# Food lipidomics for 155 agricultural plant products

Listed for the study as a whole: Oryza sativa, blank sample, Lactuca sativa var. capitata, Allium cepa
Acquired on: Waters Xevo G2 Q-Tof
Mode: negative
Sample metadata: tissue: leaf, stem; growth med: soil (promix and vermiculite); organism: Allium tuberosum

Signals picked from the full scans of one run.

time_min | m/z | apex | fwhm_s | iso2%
1.44 | 255.823 | 3.7e2 | 2 | -
1.44 | 252.997 | 2.2e2 | 2 | -
1.44 | 223.834 | 2.1e2 | 4 | -
1.45 | 106.041 | 3.6e2 | 3 | -
1.45 | 137.008 | 2.0e2 | 4 | -
1.45 | 299.867 | 2.1e2 | 3 | -
1.45 | 132.865 | 2.2e2 | 3 | -
1.45 | 178.978 | 2.1e2 | 3 | -
1.46 | 322.717 | 3.3e2 | 3 | -
1.46 | 295.226 | 2.3e2 | 4 | -
1.47 | 210.947 | 6.2e2 | 2 | -
1.47 | 881.498 | 5.7e2 | 2 | -
1.47 | 324.715 | 3.8e2 | 2 | -
1.47 | 295.042 | 2.4e2 | 1 | -
1.47 | 482.260 | 2.1e2 | 5 | -
1.47 | 549.283 | 7.3e2 | 2 | -
1.47 | 514.304 | 3.4e2 | 1 | -
1.48 | 555.280 | 4.5e2 | 2 | -
1.48 | 322.713 | 4.0e2 | 3 | -
1.48 | 137.009 | 3.5e2 | 3 | -
1.48 | 210.943 | 2.4e2 | 2 | -
1.49 | 189.858 | 2.1e2 | 3 | -
1.49 | 551.275 | 5.0e2 | 3 | -
1.49 | 160.846 | 4.4e2 | 2 | -
1.49 | 142.881 | 2.7e2 | 3 | -
1.50 | 576.294 | 7.6e2 | 1 | -
1.50 | 158.974 | 6.5e2 | 5 | -
1.50 | 362.287 | 5.6e2 | 2 | -
1.50 | 257.817 | 5.0e2 | 2 | -
1.50 | 835.480 | 2.8e2 | 2 | -
1.50 | 881.498 | 5.2e2 | 2 | -
1.50 | 124.054 | 3.8e2 | 1 | -
1.51 | 187.860 | 4.2e2 | 2 | -
1.51 | 123.053 | 2.8e2 | 4 | -
1.51 | 513.306 | 8.0e2 | 4 | -
1.51 | 671.460 | 3.6e2 | 1 | -
1.51 | 101.935 | 3.4e2 | 2 | -
1.51 | 885.480 | 2.3e2 | 2 | -
1.52 | 326.196 | 6.0e2 | 2 | -
1.52 | 931.508 | 3.0e2 | 2 | -
1.52 | 102.939 | 2.5e2 | 2 | -
1.52 | 555.288 | 2.5e2 | 3 | -
1.52 | 144.925 | 2.3e2 | 2 | -
1.53 | 299.003 | 3.7e2 | 2 | -
1.53 | 132.866 | 2.1e2 | 2 | -
1.54 | 669.451 | 2.9e2 | 2 | -
1.54 | 513.301 | 5.2e2 | 2 | -
1.55 | 255.824 | 5.7e2 | 3 | -
1.55 | 885.493 | 3.9e2 | 1 | -
1.55 | 162.841 | 3.4e2 | 3 | -
1.55 | 303.940 | 2.8e2 | 3 | -
1.55 | 252.997 | 2.6e2 | 1 | -
1.55 | 160.843 | 3.9e2 | 6 | -
1.55 | 146.878 | 2.5e2 | 2 | -
1.56 | 559.316 | 6.6e2 | 2 | -
1.56 | 261.892 | 6.3e2 | 3 | -
1.56 | 263.891 | 3.7e2 | 6 | -
1.56 | 295.040 | 2.4e2 | 2 | -
1.57 | 322.716 | 5.5e2 | 2 | -
1.57 | 484.279 | 5.3e2 | 3 | -
1.57 | 223.839 | 2.7e2 | 2 | -
1.57 | 504.320 | 2.2e2 | 2 | -
1.58 | 210.951 | 4.4e2 | 4 | -
1.58 | 549.281 | 2.7e2 | 2 | -
1.58 | 447.258 | 3.8e2 | 3 | -
1.58 | 305.935 | 2.5e2 | 2 | -
1.58 | 144.879 | 2.2e2 | 1 | -
1.58 | 197.808 | 5.3e2 | 1 | -
1.59 | 144.920 | 2.1e2 | 3 | -
1.59 | 263.898 | 3.4e2 | 3 | -
1.59 | 125.869 | 3.0e2 | 1 | -
1.60 | 100.930 | 6.0e2 | 4 | -
1.60 | 297.867 | 5.4e2 | 2 | -
1.60 | 671.470 | 3.5e2 | 2 | -
1.61 | 565.326 | 6.2e2 | 2 | -
1.61 | 195.809 | 4.8e2 | 5 | -
1.61 | 199.805 | 2.8e2 | 2 | -
1.61 | 257.822 | 5.6e2 | 2 | -
1.61 | 337.200 | 3.0e2 | 3 | -
1.61 | 106.040 | 2.4e2 | 2 | -
1.61 | 299.858 | 2.3e2 | 4 | -
1.62 | 255.820 | 3.8e2 | 4 | -
1.62 | 144.926 | 3.2e2 | 2 | -
1.62 | 182.837 | 2.8e2 | 1 | -
1.62 | 299.873 | 2.2e2 | 2 | -
1.63 | 197.809 | 4.4e2 | 2 | -
1.63 | 206.973 | 2.2e2 | 3 | -
1.63 | 252.997 | 2.0e2 | 2 | -
1.63 | 162.838 | 5.1e2 | 2 | -
1.63 | 477.275 | 6.1e2 | 2 | -
1.63 | 210.954 | 6.0e2 | 2 | -
1.63 | 162.836 | 3.2e2 | 3 | -
1.64 | 158.976 | 4.7e2 | 3 | -
1.64 | 303.937 | 3.9e2 | 3 | -
1.64 | 299.004 | 2.2e2 | 2 | -
1.64 | 879.476 | 3.1e2 | 2 | -
1.65 | 322.715 | 5.2e2 | 1 | -
1.66 | 669.449 | 5.0e2 | 1 | -
1.66 | 142.881 | 2.4e2 | 5 | -
1.67 | 144.923 | 2.6e2 | 2 | -
1.67 | 197.807 | 6.6e2 | 3 | -
1.68 | 199.806 | 2.9e2 | 5 | -
1.68 | 695.451 | 2.8e2 | 2 | -
1.68 | 324.712 | 2.1e2 | 5 | -
1.69 | 162.835 | 2.7e2 | 2 | -
1.69 | 223.837 | 2.5e2 | 3 | -
1.69 | 320.720 | 4.6e2 | 5 | -
1.69 | 160.840 | 2.1e2 | 1 | -
1.70 | 477.276 | 4.2e2 | 1 | -
1.70 | 303.935 | 3.5e2 | 3 | -
1.70 | 565.328 | 2.6e2 | 3 | -
1.70 | 263.888 | 3.5e2 | 2 | -
1.71 | 564.335 | 4.8e2 | 2 | -
1.71 | 738.418 | 3.8e2 | 3 | -
1.71 | 134.864 | 2.3e2 | 2 | -
1.71 | 142.883 | 2.0e2 | 2 | -
1.72 | 739.424 | 3.2e2 | 2 | -
1.72 | 132.867 | 2.9e2 | 1 | -
1.72 | 339.201 | 3.0e2 | 2 | -
1.73 | 381.233 | 2.8e2 | 1 | -
1.73 | 297.870 | 3.2e2 | 2 | -
1.74 | 695.465 | 4.8e2 | 1 | -
1.74 | 223.837 | 2.2e2 | 6 | -
1.74 | 477.284 | 2.8e2 | 2 | -
1.74 | 206.973 | 2.5e2 | 2 | -
1.75 | 257.820 | 5.6e2 | 4 | -
1.75 | 255.825 | 4.0e2 | 6 | -
1.75 | 303.939 | 3.0e2 | 2 | -
1.75 | 162.840 | 2.4e2 | 4 | -
1.75 | 739.421 | 6.5e2 | 2 | -
1.76 | 125.874 | 2.7e2 | 5 | -
1.76 | 867.527 | 2.1e2 | 4 | -
1.77 | 322.714 | 4.3e2 | 8 | -
1.78 | 195.811 | 5.0e2 | 9 | -
1.79 | 561.330 | 5.0e2 | 5 | -
1.79 | 648.125 | 3.3e2 | 3 | -
1.79 | 821.434 | 2.0e2 | 4 | -
1.80 | 883.407 | 4.0e2 | 4 | -
1.81 | 786.429 | 4.8e2 | 4 | -
1.81 | 646.117 | 2.7e2 | 2 | -
1.82 | 158.976 | 5.7e2 | 2 | -
1.82 | 257.825 | 3.8e2 | 2 | -
1.82 | 671.467 | 2.4e2 | 3 | -
1.83 | 770.447 | 5.1e2 | 4 | -
1.83 | 786.414 | 4.0e2 | 2 | -
1.83 | 760.414 | 3.3e2 | 5 | -
1.83 | 199.807 | 3.2e2 | 3 | -
1.83 | 259.820 | 4.1e2 | 2 | -
1.83 | 194.907 | 3.3e2 | 3 | -
1.83 | 298.996 | 2.0e2 | 3 | -
1.84 | 761.399 | 2.8e2 | 4 | -
1.84 | 210.949 | 3.8e2 | 2 | -
1.84 | 297.870 | 2.7e2 | 3 | -
1.85 | 263.887 | 4.6e2 | 2 | -
1.85 | 144.883 | 3.4e2 | 1 | -
1.85 | 142.881 | 2.8e2 | 1 | -
1.85 | 758.390 | 2.2e2 | 2 | -
1.85 | 669.458 | 2.3e2 | 4 | -
1.85 | 137.010 | 2.2e2 | 2 | -
1.86 | 223.843 | 2.2e2 | 1 | -
1.86 | 197.808 | 6.6e2 | 11 | -
1.87 | 671.461 | 5.6e2 | 2 | -
1.87 | 768.432 | 4.8e2 | 4 | -
1.87 | 134.865 | 3.2e2 | 3 | -
1.88 | 320.708 | 6.2e2 | 3 | -
1.88 | 162.840 | 2.7e2 | 3 | -
1.88 | 168.990 | 2.4e2 | 3 | -
1.88 | 697.476 | 2.3e2 | 3 | -
1.88 | 144.883 | 4.2e2 | 1 | -
1.88 | 784.418 | 3.2e2 | 2 | -
1.88 | 303.938 | 2.4e2 | 2 | -
1.88 | 223.837 | 2.3e2 | 2 | -
1.88 | 683.403 | 4.4e2 | 1 | -
1.89 | 206.972 | 2.4e2 | 2 | -
1.89 | 195.808 | 2.3e2 | 2 | -
1.89 | 160.841 | 2.3e2 | 2 | -
1.89 | 257.818 | 6.3e2 | 5 | -
1.89 | 540.333 | 5.1e2 | 2 | -
1.89 | 695.460 | 4.7e2 | 2 | -
1.89 | 865.498 | 4.6e2 | 3 | 23
1.89 | 880.462 | 3.3e2 | 2 | -
1.90 | 257.823 | 4.4e2 | 5 | -
1.91 | 757.388 | 4.5e2 | 2 | -
1.91 | 453.283 | 3.4e2 | 3 | -
1.91 | 865.479 | 2.9e2 | 2 | -
1.91 | 162.837 | 2.8e2 | 2 | -
1.91 | 261.889 | 5.1e2 | 2 | -
1.91 | 801.472 | 4.1e2 | 2 | -
1.92 | 757.404 | 5.4e2 | 6 | -
1.92 | 669.458 | 3.7e2 | 2 | -
1.92 | 769.438 | 2.8e2 | 1 | -
1.92 | 853.449 | 2.0e2 | 1 | -
1.92 | 255.822 | 3.4e2 | 3 | -
1.93 | 485.285 | 3.8e2 | 1 | -
1.93 | 541.333 | 3.0e2 | 2 | -
1.93 | 723.426 | 3.0e2 | 2 | -
1.93 | 767.430 | 8.0e2 | 2 | -
1.93 | 721.415 | 6.3e2 | 5 | -
1.93 | 158.974 | 5.5e2 | 6 | -
1.93 | 703.380 | 3.3e2 | 4 | -
